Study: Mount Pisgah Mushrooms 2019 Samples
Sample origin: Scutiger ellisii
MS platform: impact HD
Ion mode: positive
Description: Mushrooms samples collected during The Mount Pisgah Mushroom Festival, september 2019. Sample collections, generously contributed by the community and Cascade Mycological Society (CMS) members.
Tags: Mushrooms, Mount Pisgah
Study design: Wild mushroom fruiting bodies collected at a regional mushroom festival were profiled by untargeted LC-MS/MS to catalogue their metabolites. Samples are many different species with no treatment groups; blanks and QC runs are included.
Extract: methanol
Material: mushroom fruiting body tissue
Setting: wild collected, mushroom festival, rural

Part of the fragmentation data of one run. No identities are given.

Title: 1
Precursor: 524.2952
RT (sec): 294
mass | I [%]
:-: | :-:
121.0783 | 4
135.0942 | 7
184.0541 | 12
185.0594 | 4
337.2639 | 8
339.2794 | 100
340.2837 | 24
352.2777 | 5
END

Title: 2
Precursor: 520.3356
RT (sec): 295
mass | I [%]
:-: | :-:
86.0327 | 6
86.0694 | 5
104.0817 | 28
184.0547 | 100
185.0580 | 6
337.2640 | 21
338.2672 | 5
339.2800 | 59
340.2829 | 6
352.2724 | 4
502.3228 | 6
520.3363 | 17
END

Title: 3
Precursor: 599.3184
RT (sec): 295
mass | I [%]
:-: | :-:
98.9583 | 4
121.0783 | 5
154.9893 | 17
265.2400 | 7
316.1891 | 5
317.2000 | 7
333.1927 | 14
335.2088 | 7
337.2662 | 10
339.2797 | 100
340.2833 | 32
341.2901 | 4
406.3257 | 4
596.3840 | 6
END

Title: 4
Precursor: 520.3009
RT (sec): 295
mass | I [%]
:-: | :-:
86.0328 | 100
87.0355 | 5
104.0816 | 5
184.0549 | 26
337.2640 | 25
338.2679 | 6
END

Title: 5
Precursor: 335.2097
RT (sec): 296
mass | I [%]
:-: | :-:
81.0437 | 3
95.0607 | 3
97.9405 | 3
109.0787 | 2
121.0409 | 3
147.0954 | 2
153.0670 | 20
205.1031 | 12
223.0476 | 3
224.0535 | 2
257.0901 | 3
301.1706 | 3
317.1674 | 13
318.1732 | 2
325.1578 | 2
333.1905 | 5
335.2089 | 100
END

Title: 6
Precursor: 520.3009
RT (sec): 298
mass | I [%]
:-: | :-:
86.0328 | 22
88.0119 | 6
98.9585 | 7
106.0240 | 4
154.9895 | 15
173.0009 | 11
184.0544 | 8
265.2392 | 8
337.2643 | 4
339.2798 | 100
340.2836 | 8
352.2765 | 12
END

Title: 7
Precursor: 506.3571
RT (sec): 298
mass | I [%]
:-: | :-:
86.0696 | 16
104.0814 | 100
105.0847 | 5
124.9767 | 16
184.0547 | 84
185.0578 | 5
506.3551 | 53
END

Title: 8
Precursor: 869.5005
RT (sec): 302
mass | I [%]
:-: | :-:
98.9584 | 6
154.9895 | 45
173.0015 | 13
245.2120 | 20
246.2152 | 4
263.2236 | 59
264.2270 | 12
337.2642 | 100
338.2676 | 24
417.2336 | 16
END

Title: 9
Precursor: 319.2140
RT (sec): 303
mass | I [%]
:-: | :-:
81.0431 | 4
93.0454 | 4
95.0594 | 3
97.9413 | 4
126.9831 | 3
128.9620 | 3
135.0939 | 3
149.0760 | 3
155.0171 | 2
157.0777 | 2
159.0973 | 3
173.1166 | 3
190.0359 | 2
207.0810 | 2
243.0741 | 3
271.1073 | 2
281.1813 | 2
301.2003 | 10
302.2043 | 2
310.1313 | 2
317.1704 | 20
319.2132 | 100
END

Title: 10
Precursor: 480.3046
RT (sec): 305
mass | I [%]
:-: | :-:
154.9893 | 4
308.2838 | 17
309.2890 | 4
339.2802 | 100
340.2835 | 26
END

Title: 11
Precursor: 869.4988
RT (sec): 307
mass | I [%]
:-: | :-:
95.0589 | 4
98.9575 | 4
137.1092 | 4
154.9900 | 47
163.1271 | 4
173.0016 | 15
245.2114 | 21
246.2163 | 5
263.2237 | 55
264.2265 | 10
337.2649 | 100
338.2675 | 19
339.2715 | 4
393.2542 | 5
417.2329 | 14
418.2320 | 5
431.2825 | 4
END

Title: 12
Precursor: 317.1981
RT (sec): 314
mass | I [%]
:-: | :-:
69.0382 | 5
81.0411 | 17
83.0596 | 6
93.0425 | 4
95.0619 | 10
107.0598 | 5
109.0772 | 5
121.0783 | 7
133.0793 | 7
134.0816 | 7
138.0322 | 5
147.0930 | 5
149.0790 | 5
259.0728 | 7
317.1981 | 100
END

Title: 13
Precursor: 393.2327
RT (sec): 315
mass | I [%]
:-: | :-:
71.0561 | 9
81.0425 | 8
95.0601 | 16
98.9589 | 32
154.9897 | 100
157.0837 | 16
181.0832 | 9
183.0998 | 12
197.1141 | 16
207.0970 | 7
209.1174 | 11
223.1294 | 21
232.1119 | 9
235.1311 | 16
247.1350 | 14
249.1492 | 24
250.1566 | 11
319.1852 | 16
337.1933 | 23
353.1688 | 12
375.2980 | 21
391.2937 | 11
END

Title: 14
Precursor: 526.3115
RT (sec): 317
mass | I [%]
:-: | :-:
88.0120 | 7
98.9580 | 6
154.9893 | 18
173.0015 | 11
341.2955 | 100
342.2986 | 22
354.2915 | 12
END

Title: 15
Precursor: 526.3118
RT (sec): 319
mass | I [%]
:-: | :-:
88.0128 | 10
98.9583 | 7
154.9894 | 17
173.0018 | 14
267.2531 | 4
341.2960 | 100
342.2983 | 27
354.2906 | 12
421.2668 | 4
END

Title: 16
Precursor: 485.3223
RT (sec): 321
mass | I [%]
:-: | :-:
123.0936 | 12
173.0012 | 4
310.3004 | 14
311.3026 | 6
341.2950 | 100
342.2980 | 39
343.3038 | 5
483.3085 | 6
END

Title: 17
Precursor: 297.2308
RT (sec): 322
mass | I [%]
:-: | :-:
79.0258 | 4
81.0420 | 11
93.0435 | 8
95.0592 | 25
107.0603 | 5
109.0762 | 13
121.0775 | 7
135.0946 | 6
141.1051 | 5
169.1385 | 29
183.1193 | 100
184.1228 | 10
251.2224 | 14
END

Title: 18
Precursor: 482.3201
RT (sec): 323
mass | I [%]
:-: | :-:
154.9901 | 6
310.2994 | 16
341.2951 | 100
342.2991 | 27
END

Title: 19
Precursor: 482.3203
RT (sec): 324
mass | I [%]
:-: | :-:
85.0742 | 5
109.0768 | 5
123.0944 | 6
124.9153 | 5
135.0931 | 7
163.0539 | 8
310.2978 | 15
311.3038 | 4
337.2603 | 4
341.2963 | 100
342.2975 | 23
343.2986 | 5
421.2994 | 5
439.3086 | 16
440.3051 | 4
449.2886 | 4
461.2021 | 8
463.2155 | 23
464.2184 | 6
465.2893 | 5
479.2094 | 5
479.2751 | 7
END

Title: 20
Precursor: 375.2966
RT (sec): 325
mass | I [%]
:-: | :-:
69.0414 | 7
157.0802 | 28
183.0982 | 9
193.0841 | 9
195.0991 | 25
196.1049 | 7
197.1147 | 9
207.1002 | 9
208.1085 | 17
209.1149 | 35
210.1206 | 11
211.1312 | 13
221.1172 | 8
222.1240 | 14
223.1330 | 24
234.1243 | 14
235.1328 | 53
236.1387 | 11
249.1498 | 69
250.1569 | 61
251.1637 | 43
375.2964 | 100
END

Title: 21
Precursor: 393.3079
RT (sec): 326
mass | I [%]
:-: | :-:
69.0408 | 14
157.0805 | 46
175.0927 | 11
195.0986 | 32
197.1140 | 13
207.1003 | 16
208.1072 | 17
209.1154 | 40
210.1209 | 12
211.1306 | 22
221.1158 | 17
222.1236 | 13
223.1318 | 34
234.1250 | 18
235.1325 | 54
236.1383 | 14
249.1493 | 100
250.1558 | 90
251.1636 | 55
267.1604 | 12
375.2960 | 74
376.3002 | 17
END

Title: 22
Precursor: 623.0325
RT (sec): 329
mass | I [%]
:-: | :-:
289.9296 | 4
331.9457 | 12
351.9498 | 4
353.9471 | 3
373.9572 | 3
393.9646 | 16
411.9706 | 3
413.9698 | 9
415.9679 | 10
455.9818 | 13
457.9749 | 4
475.9902 | 17
477.9856 | 31
478.9779 | 4
529.3462 | 7
540.0037 | 71
541.0070 | 9
558.0160 | 24
559.0145 | 4
623.0311 | 100
END

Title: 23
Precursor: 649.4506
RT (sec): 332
mass | I [%]
:-: | :-:
109.0778 | 1
121.0782 | 1
149.1116 | 1
277.2023 | 1
307.0925 | 1
319.2137 | 2
321.2292 | 1
467.3651 | 1
629.4798 | 1
647.3745 | 1
647.4436 | 2
649.4504 | 100
END

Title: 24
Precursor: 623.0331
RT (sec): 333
mass | I [%]
:-: | :-:
321.2302 | 47
322.2334 | 17
331.9416 | 8
351.9510 | 6
393.9641 | 16
413.9706 | 11
415.9677 | 8
455.9829 | 14
457.9778 | 5
475.9877 | 18
477.9872 | 25
540.0035 | 90
541.0062 | 9
558.0140 | 27
621.3982 | 6
623.0319 | 100
END

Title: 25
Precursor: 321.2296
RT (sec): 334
mass | I [%]
:-: | :-:
91.0281 | 4
93.0422 | 5
95.0601 | 5
105.0437 | 7
109.0391 | 5
112.9402 | 4
119.0626 | 4
121.0780 | 5
130.9784 | 4
145.0832 | 4
161.1141 | 5
207.1539 | 4
319.2122 | 12
321.2299 | 100
END

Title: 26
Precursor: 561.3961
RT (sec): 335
mass | I [%]
:-: | :-:
81.0433 | 2
95.0586 | 2
105.0463 | 2
123.0919 | 14
201.1478 | 2
283.1528 | 3
439.3126 | 3
449.2960 | 3
467.3091 | 3
499.3380 | 52
500.3438 | 11
501.3433 | 3
517.3444 | 3
561.3957 | 100
END

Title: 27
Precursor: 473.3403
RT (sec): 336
mass | I [%]
:-: | :-:
83.0618 | 4
95.0575 | 5
109.0760 | 5
119.0617 | 6
133.0761 | 3
137.0373 | 5
147.0919 | 5
150.0697 | 5
154.1145 | 4
157.0792 | 4
163.1288 | 6
247.1292 | 6
249.0978 | 4
266.1138 | 4
295.0830 | 3
337.1914 | 4
363.1614 | 3
413.2959 | 4
456.3010 | 4
470.2802 | 4
471.3010 | 6
473.3402 | 100
END

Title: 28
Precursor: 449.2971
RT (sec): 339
mass | I [%]
:-: | :-:
95.0604 | 4
105.0432 | 3
110.0486 | 3
119.0212 | 3
121.0765 | 3
123.0925 | 4
135.0921 | 3
139.0612 | 3
147.0974 | 3
149.1121 | 3
154.9895 | 7
163.1265 | 3
201.0709 | 3
207.0784 | 3
237.1486 | 4
267.1549 | 3
301.2066 | 3
337.2639 | 4
391.2818 | 3
446.2710 | 4
447.2827 | 5
449.2980 | 100
END

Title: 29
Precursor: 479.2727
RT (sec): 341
mass | I [%]
:-: | :-:
95.0585 | 7
122.0745 | 6
123.0954 | 6
124.9136 | 11
142.9301 | 5
163.0904 | 7
245.2130 | 5
325.2006 | 13
326.2090 | 6
337.2632 | 17
353.2035 | 14
354.1977 | 5
371.2105 | 55
372.2122 | 16
445.2643 | 5
461.1996 | 13
461.2698 | 5
463.2685 | 7
476.2480 | 9
477.2494 | 8
477.2906 | 20
479.2728 | 100
END

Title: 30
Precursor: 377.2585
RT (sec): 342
mass | I [%]
:-: | :-:
81.0418 | 6
93.0436 | 5
107.0609 | 10
142.0565 | 11
149.1115 | 16
155.0654 | 8
157.0808 | 100
158.0839 | 11
159.0962 | 49
160.1002 | 5
171.0972 | 10
183.0980 | 7
197.1155 | 8
199.1299 | 5
211.1295 | 7
237.1487 | 8
249.1467 | 5
250.1557 | 6
251.1660 | 13
252.1720 | 13
253.1803 | 12
377.2574 | 6
END

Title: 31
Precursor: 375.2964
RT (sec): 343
mass | I [%]
:-: | :-:
69.0402 | 9
157.0805 | 37
159.0974 | 13
183.0989 | 11
193.0817 | 9
195.0983 | 22
197.1150 | 13
207.0993 | 10
208.1066 | 13
209.1155 | 24
210.1229 | 11
211.1335 | 14
221.1156 | 10
223.1312 | 28
234.1240 | 15
235.1322 | 41
236.1366 | 11
249.1494 | 65
250.1564 | 66
251.1637 | 49
337.1960 | 9
375.2953 | 100
END

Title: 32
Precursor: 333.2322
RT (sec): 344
mass | I [%]
:-: | :-:
81.0419 | 10
83.0577 | 13
93.0432 | 23
95.0591 | 23
107.0604 | 49
119.0616 | 11
121.0779 | 33
131.0620 | 11
133.0793 | 10
135.0942 | 17
143.0623 | 9
145.0793 | 18
147.0953 | 22
149.1109 | 100
150.1145 | 11
163.1274 | 15
173.0758 | 14
177.0720 | 10
185.1142 | 12
191.0885 | 15
219.1934 | 11
245.1376 | 9
END

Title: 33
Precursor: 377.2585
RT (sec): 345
mass | I [%]
:-: | :-:
81.0434 | 3
95.0584 | 3
112.0043 | 2
130.9786 | 11
133.0743 | 2
137.0721 | 1
148.9915 | 6
157.0807 | 2
167.0016 | 4
209.1161 | 1
235.1332 | 2
236.1418 | 2
249.1488 | 3
250.1556 | 2
319.1837 | 8
320.1846 | 4
337.1954 | 12
338.1992 | 8
339.1927 | 2
360.2714 | 1
375.2921 | 2
377.2579 | 100
END

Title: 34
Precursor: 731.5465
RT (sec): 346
mass | I [%]
:-: | :-:
277.2066 | 4
377.2584 | 100
378.2617 | 27
394.3127 | 5
491.3716 | 6
531.4028 | 8
613.4810 | 8
631.4930 | 5
END

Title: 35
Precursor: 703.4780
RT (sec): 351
mass | I [%]
:-: | :-:
136.0384 | 1
235.1613 | 1
263.1451 | 1
295.0466 | 2
335.2083 | 7
336.2100 | 2
337.2610 | 2
347.2445 | 6
375.2542 | 1
379.2174 | 1
390.6956 | 1
391.2410 | 8
408.2303 | 1
410.2590 | 1
563.3484 | 2
564.3660 | 1
575.3594 | 1
589.3689 | 1
700.4511 | 3
700.5079 | 1
701.4562 | 6
703.4774 | 100
END

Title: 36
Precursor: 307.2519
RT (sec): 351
mass | I [%]
:-: | :-:
67.0248 | 22
69.0415 | 7
79.0262 | 14
81.0421 | 52
91.0268 | 9
93.0429 | 19
95.0592 | 100
96.0617 | 6
105.0428 | 7
107.0618 | 12
109.0766 | 20
121.0767 | 24
123.0935 | 10
131.0611 | 17
133.0770 | 9
135.0935 | 21
145.0796 | 19
149.0745 | 6
149.1126 | 9
159.0965 | 11
163.1276 | 6
173.1136 | 8
END

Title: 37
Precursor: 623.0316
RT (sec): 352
mass | I [%]
:-: | :-:
331.9439 | 8
351.9492 | 5
393.9625 | 16
395.9611 | 4
413.9702 | 9
415.9673 | 13
455.9815 | 13
475.9875 | 16
477.9859 | 29
540.0031 | 78
541.0056 | 11
558.0157 | 29
623.0316 | 100
END

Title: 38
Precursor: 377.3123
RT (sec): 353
mass | I [%]
:-: | :-:
93.0427 | 5
95.0598 | 5
107.0616 | 6
142.0563 | 10
149.1110 | 12
157.0805 | 100
158.0841 | 14
159.0960 | 58
160.1005 | 10
171.0973 | 11
183.0966 | 5
197.1140 | 6
211.1314 | 4
237.1498 | 5
251.1662 | 9
252.1719 | 7
253.1807 | 6
377.3119 | 69
END

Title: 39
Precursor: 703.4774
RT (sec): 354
mass | I [%]
:-: | :-:
277.2014 | 3
335.2098 | 5
336.2126 | 1
377.3232 | 1
391.2397 | 4
392.2387 | 1
408.2906 | 1
409.2475 | 1
449.2971 | 1
563.3492 | 1
564.3622 | 1
589.3664 | 1
603.3932 | 1
604.3989 | 1
700.4556 | 1
701.4595 | 5
703.4766 | 100
END

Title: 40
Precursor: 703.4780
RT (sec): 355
mass | I [%]
:-: | :-:
81.0432 | 1
179.1259 | 1
244.2069 | 1
268.2477 | 1
335.2098 | 4
336.2103 | 1
339.2849 | 1
391.2404 | 5
408.2949 | 1
409.2957 | 1
481.2816 | 1
524.4618 | 1
561.4905 | 1
563.3544 | 2
577.3709 | 2
589.3698 | 2
590.3846 | 1
602.5150 | 2
603.3890 | 1
701.3290 | 2
701.4617 | 7
703.4780 | 100
END

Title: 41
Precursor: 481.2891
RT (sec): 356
mass | I [%]
:-: | :-:
355.2159 | 39
356.2187 | 11
481.2887 | 100
END

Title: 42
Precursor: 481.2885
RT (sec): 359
mass | I [%]
:-: | :-:
112.0149 | 2
355.2154 | 41
356.2223 | 9
357.2251 | 3
461.1954 | 4
479.2168 | 3
479.3119 | 8
481.2875 | 100
END

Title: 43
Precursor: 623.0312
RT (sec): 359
mass | I [%]
:-: | :-:
274.9199 | 4
289.9321 | 7
290.9135 | 4
331.9463 | 6
333.9374 | 5
351.9488 | 5
353.9488 | 4
393.9626 | 16
413.9696 | 10
415.9671 | 9
455.9830 | 14
475.9911 | 15
477.9838 | 30
540.0031 | 77
541.0083 | 9
558.0143 | 27
559.0119 | 5
623.0312 | 100
END

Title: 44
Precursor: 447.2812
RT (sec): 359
mass | I [%]
:-: | :-:
107.0589 | 6
133.0801 | 5
135.0937 | 8
145.0807 | 10
147.0952 | 5
151.1265 | 4
159.0948 | 3
161.1102 | 4
167.0861 | 6
235.1670 | 4
261.2037 | 4
307.1192 | 3
319.2516 | 5
375.2934 | 5
411.3073 | 4
432.2601 | 4
445.2632 | 11
445.3270 | 7
447.2809 | 100
END

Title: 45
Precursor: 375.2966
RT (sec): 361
mass | I [%]
:-: | :-:
105.0447 | 9
157.0813 | 26
159.0967 | 9
167.0631 | 6
183.0992 | 9
199.1293 | 8
207.0969 | 8
208.1078 | 8
209.1158 | 17
211.1346 | 10
222.1165 | 6
223.1319 | 8
224.1357 | 12
225.1514 | 7
235.1344 | 15
248.1402 | 6
249.1499 | 20
250.1538 | 27
251.1647 | 25
277.1832 | 6
335.1603 | 9
375.2960 | 100
END

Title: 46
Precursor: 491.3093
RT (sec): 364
mass | I [%]
:-: | :-:
184.0546 | 4
447.2789 | 4
451.3086 | 6
489.3040 | 5
489.3752 | 8
491.3086 | 100
END

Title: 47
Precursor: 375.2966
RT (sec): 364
mass | I [%]
:-: | :-:
69.0395 | 15
81.0432 | 11
83.0580 | 10
157.0809 | 40
182.0875 | 9
183.0981 | 10
193.0872 | 8
195.0997 | 18
197.1124 | 9
209.1140 | 23
211.1297 | 13
220.1084 | 6
221.1186 | 19
222.1240 | 10
223.1326 | 16
234.1234 | 10
235.1316 | 23
236.1369 | 14
249.1482 | 66
250.1549 | 47
251.1646 | 30
375.2927 | 100
END

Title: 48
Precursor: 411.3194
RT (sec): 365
mass | I [%]
:-: | :-:
69.0392 | 88
107.0596 | 60
143.0636 | 80
145.0786 | 90
157.0803 | 100
169.0793 | 60
171.0983 | 81
175.0927 | 54
183.0967 | 72
185.1115 | 64
195.0976 | 64
197.1137 | 71
213.1444 | 48
223.1307 | 49
235.1308 | 54
250.1550 | 66
251.1646 | 79
267.1600 | 81
287.1833 | 52
375.2961 | 97
393.3041 | 60
411.3184 | 74
END

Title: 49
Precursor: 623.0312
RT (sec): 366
mass | I [%]
:-: | :-:
331.9423 | 8
351.9510 | 6
353.9444 | 4
373.9554 | 4
393.9650 | 13
413.9667 | 8
415.9670 | 7
455.9825 | 14
457.9755 | 4
475.9898 | 18
477.9827 | 27
540.0053 | 75
541.0100 | 8
558.0177 | 24
559.0217 | 4
623.0325 | 100
END

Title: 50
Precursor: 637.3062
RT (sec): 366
mass | I [%]
:-: | :-:
83.0206 | 5
133.0813 | 4
147.0964 | 18
195.1222 | 4
239.0308 | 8
295.0906 | 4
337.0139 | 60
338.0151 | 5
393.0801 | 61
394.0847 | 16
467.3206 | 4
469.1137 | 14
525.1752 | 69
526.1785 | 15
527.1952 | 5
581.2419 | 100
582.2452 | 37
583.2446 | 9
634.4719 | 5
637.3014 | 30
END

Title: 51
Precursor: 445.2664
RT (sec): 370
mass | I [%]
:-: | :-:
91.0307 | 4
95.0598 | 3
135.0986 | 4
156.0475 | 3
159.0622 | 3
183.0199 | 3
199.1263 | 4
211.1322 | 3
283.1466 | 3
303.2196 | 3
304.2220 | 3
410.3038 | 4
425.3010 | 4
445.2654 | 100
END

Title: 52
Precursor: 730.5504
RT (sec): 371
mass | I [%]
:-: | :-:
131.0623 | 15
141.1050 | 17
145.0785 | 13
219.1950 | 14
233.2104 | 16
243.1961 | 27
260.2226 | 55
261.2085 | 72
262.2099 | 13
266.2342 | 32
272.2465 | 100
273.2498 | 12
278.2342 | 73
279.2326 | 18
296.2458 | 25
364.3130 | 14
474.3774 | 39
514.4575 | 22
520.4691 | 14
532.4709 | 65
533.4686 | 31
550.4802 | 59
END

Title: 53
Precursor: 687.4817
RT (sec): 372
mass | I [%]
:-: | :-:
155.0846 | 1
177.1070 | 1
277.2035 | 1
318.2048 | 1
335.2104 | 6
336.2109 | 1
375.2405 | 1
391.2045 | 1
391.2413 | 3
392.2398 | 2
501.1930 | 1
573.3735 | 1
574.3728 | 1
575.4992 | 1
684.4555 | 1
685.4656 | 13
687.4818 | 100
END

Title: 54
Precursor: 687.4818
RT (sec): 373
mass | I [%]
:-: | :-:
248.2254 | 1
317.2009 | 2
318.2027 | 1
319.2133 | 1
335.2103 | 6
336.2092 | 2
391.2389 | 4
547.3597 | 1
573.3743 | 1
685.4680 | 25
687.4816 | 100
END

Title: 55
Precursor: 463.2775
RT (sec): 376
mass | I [%]
:-: | :-:
355.2161 | 34
356.2188 | 9
373.2248 | 2
463.2770 | 100
END

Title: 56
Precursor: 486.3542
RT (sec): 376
mass | I [%]
:-: | :-:
109.0396 | 6
121.0771 | 5
125.1093 | 5
135.0937 | 5
147.0961 | 7
149.1114 | 37
163.1277 | 7
185.1143 | 5
191.0880 | 23
219.1948 | 16
220.1967 | 5
227.1271 | 4
231.1227 | 5
245.1383 | 11
315.2208 | 100
316.2242 | 24
END

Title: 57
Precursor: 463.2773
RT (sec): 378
mass | I [%]
:-: | :-:
95.0332 | 5
118.0622 | 6
123.0169 | 5
131.0289 | 5
146.0782 | 5
163.0927 | 6
215.1251 | 5
282.2634 | 5
309.1982 | 5
355.2148 | 27
356.2204 | 17
357.2232 | 7
445.3087 | 6
461.2968 | 11
461.3455 | 13
461.4343 | 5
463.2773 | 100
END

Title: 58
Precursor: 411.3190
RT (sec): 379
mass | I [%]
:-: | :-:
109.0754 | 9
145.0806 | 9
157.0802 | 8
171.0973 | 12
173.0764 | 100
174.0804 | 9
175.0916 | 18
183.0972 | 6
191.0890 | 68
192.0909 | 10
197.1131 | 5
211.0959 | 6
213.1119 | 8
225.1092 | 7
265.1436 | 7
267.1613 | 9
285.1696 | 5
391.2928 | 10
393.3044 | 17
394.3137 | 7
409.3047 | 11
411.3228 | 10
END

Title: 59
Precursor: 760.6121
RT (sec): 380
mass | I [%]
:-: | :-:
144.0775 | 3
184.0556 | 4
236.1346 | 12
480.3715 | 7
481.3702 | 4
491.3694 | 4
498.3759 | 53
499.3801 | 11
500.3897 | 3
502.4071 | 8
575.5023 | 14
576.5128 | 6
600.5060 | 2
689.4965 | 2
757.5598 | 4
758.5903 | 4
760.6114 | 100
END

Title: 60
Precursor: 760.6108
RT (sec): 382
mass | I [%]
:-: | :-:
184.0549 | 4
236.1341 | 13
263.2236 | 4
480.3636 | 14
481.3662 | 4
491.3650 | 3
498.3758 | 48
499.3796 | 17
500.3795 | 3
502.4048 | 12
503.4167 | 2
575.5021 | 13
576.5027 | 8
597.4870 | 3
598.4921 | 22
599.5031 | 5
600.4979 | 3
671.5173 | 2
689.4963 | 3
758.5948 | 5
760.6110 | 100
END

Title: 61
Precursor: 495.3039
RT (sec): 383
mass | I [%]
:-: | :-:
163.0512 | 4
233.0965 | 100
234.1013 | 13
355.2122 | 30
356.2207 | 9
437.3154 | 11
493.3364 | 5
495.3056 | 81
END

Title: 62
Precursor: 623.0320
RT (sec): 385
mass | I [%]
:-: | :-:
125.9660 | 4
289.9315 | 5
331.9437 | 8
333.9421 | 4
351.9527 | 7
393.9638 | 17
395.9575 | 4
413.9736 | 12
415.9685 | 10
455.9827 | 14
457.9755 | 5
475.9891 | 19
477.9843 | 30
478.9832 | 4
540.0037 | 89
541.0058 | 11
558.0142 | 28
559.0258 | 4
623.0320 | 100
END

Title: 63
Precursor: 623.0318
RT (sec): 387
mass | I [%]
:-: | :-:
331.9423 | 5
333.9381 | 5
351.9511 | 6
393.9667 | 12
413.9686 | 13
415.9717 | 9
455.9823 | 13
475.9875 | 16
477.9838 | 39
540.0037 | 100
541.0044 | 7
558.0148 | 26
623.0322 | 95
END
